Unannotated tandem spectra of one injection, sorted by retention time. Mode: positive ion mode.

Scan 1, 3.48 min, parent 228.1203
133.926 | 999; 123.117 | 654; 152.901 | 522; 182.935 | 446; 148.918 | 270; 143.932 | 211; 222.200 | 104; 113.961 | 90; 162.816 | 57; 133.972 | 55; 134.004 | 30

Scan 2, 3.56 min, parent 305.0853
173.043 | 999; 84.043 | 239; 174.045 | 158; 242.985 | 110; 163.025 | 102; 266.140 | 86; 210.010 | 80; 228.821 | 74; 232.871 | 48; 173.207 | 45; 136.038 | 42; 201.925 | 38; 235.017 | 25; 173.113 | 20

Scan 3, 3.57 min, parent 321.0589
128.944 | 999; 305.139 | 664; 233.851 | 573; 241.038 | 519; 305.020 | 455; 225.842 | 380; 137.040 | 339; 232.092 | 337; 199.844 | 331; 270.814 | 271; 269.814 | 244; 137.964 | 204; 121.046 | 177; 239.762 | 156; 294.075 | 156; 189.879 | 146; 312.835 | 140; 137.052 | 140; 236.010 | 99; 129.009 | 52; 121.059 | 52; 128.989 | 38

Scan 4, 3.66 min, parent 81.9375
81.936 | 999; 74.110 | 97; 64.475 | 34

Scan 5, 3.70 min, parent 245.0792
172.863 | 999; 79.052 | 452; 83.967 | 388; 188.903 | 342; 144.914 | 262; 84.960 | 95; 172.901 | 93; 142.865 | 67; 129.037 | 28; 83.998 | 24

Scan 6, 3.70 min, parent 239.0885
123.043 | 999; 152.901 | 967; 94.065 | 743; 160.914 | 673; 161.046 | 544; 152.979 | 336; 198.930 | 239; 116.149 | 69; 123.088 | 69; 94.103 | 48; 161.005 | 24; 160.983 | 23

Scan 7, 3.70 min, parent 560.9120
560.910 | 999; 266.887 | 459; 446.876 | 346; 136.059 | 346; 499.057 | 271; 447.893 | 271; 97.027 | 267; 503.902 | 267; 531.949 | 212; 463.904 | 175; 408.289 | 170; 407.916 | 109; 184.944 | 102; 525.932 | 97; 134.013 | 91; 425.301 | 73; 258.303 | 68; 525.954 | 66; 408.992 | 64; 294.325 | 63; 414.499 | 62; 232.241 | 41

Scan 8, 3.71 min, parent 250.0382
84.959 | 999; 65.962 | 772; 137.983 | 529; 159.009 | 499; 136.968 | 405; 136.062 | 338; 161.047 | 264; 209.061 | 247; 67.982 | 158; 180.978 | 120; 84.996 | 66; 159.047 | 65

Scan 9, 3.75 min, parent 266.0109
146.082 | 999; 120.045 | 793; 136.062 | 635; 245.936 | 592; 138.896 | 329; 239.003 | 260; 158.105 | 176; 180.992 | 93; 146.116 | 80; 120.092 | 71; 66.906 | 69; 146.165 | 34

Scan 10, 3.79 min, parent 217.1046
217.104 | 999; 206.971 | 626; 118.921 | 584; 112.989 | 474; 198.931 | 474; 60.043 | 469; 162.873 | 427; 154.950 | 404; 136.917 | 383; 200.920 | 246; 160.910 | 245; 156.073 | 190; 91.987 | 149

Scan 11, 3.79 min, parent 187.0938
60.938 | 999; 102.963 | 795; 122.966 | 774; 99.042 | 335; 103.007 | 67; 130.149 | 55; 122.999 | 45; 60.976 | 28

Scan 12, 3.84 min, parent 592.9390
558.714 | 999; 275.008 | 959; 136.060 | 927; 471.879 | 879; 506.224 | 863; 574.699 | 827; 231.075 | 775; 462.808 | 749; 463.876 | 530; 547.909 | 504; 129.137 | 476; 560.923 | 367; 460.879 | 346; 562.630 | 306; 563.456 | 260; 433.923 | 240; 562.659 | 190; 359.687 | 180; 463.107 | 170; 326.048 | 130; 538.719 | 122; 301.048 | 116

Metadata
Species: Homo sapiens
Mass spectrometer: 6540 Q-TOF LC/MS
Time: 16 h
Material: MAIT cells (CD161+ TCR Va7.2+), intracellular extract
Treatment: anti-CD3/CD28 antibodies
Dataset: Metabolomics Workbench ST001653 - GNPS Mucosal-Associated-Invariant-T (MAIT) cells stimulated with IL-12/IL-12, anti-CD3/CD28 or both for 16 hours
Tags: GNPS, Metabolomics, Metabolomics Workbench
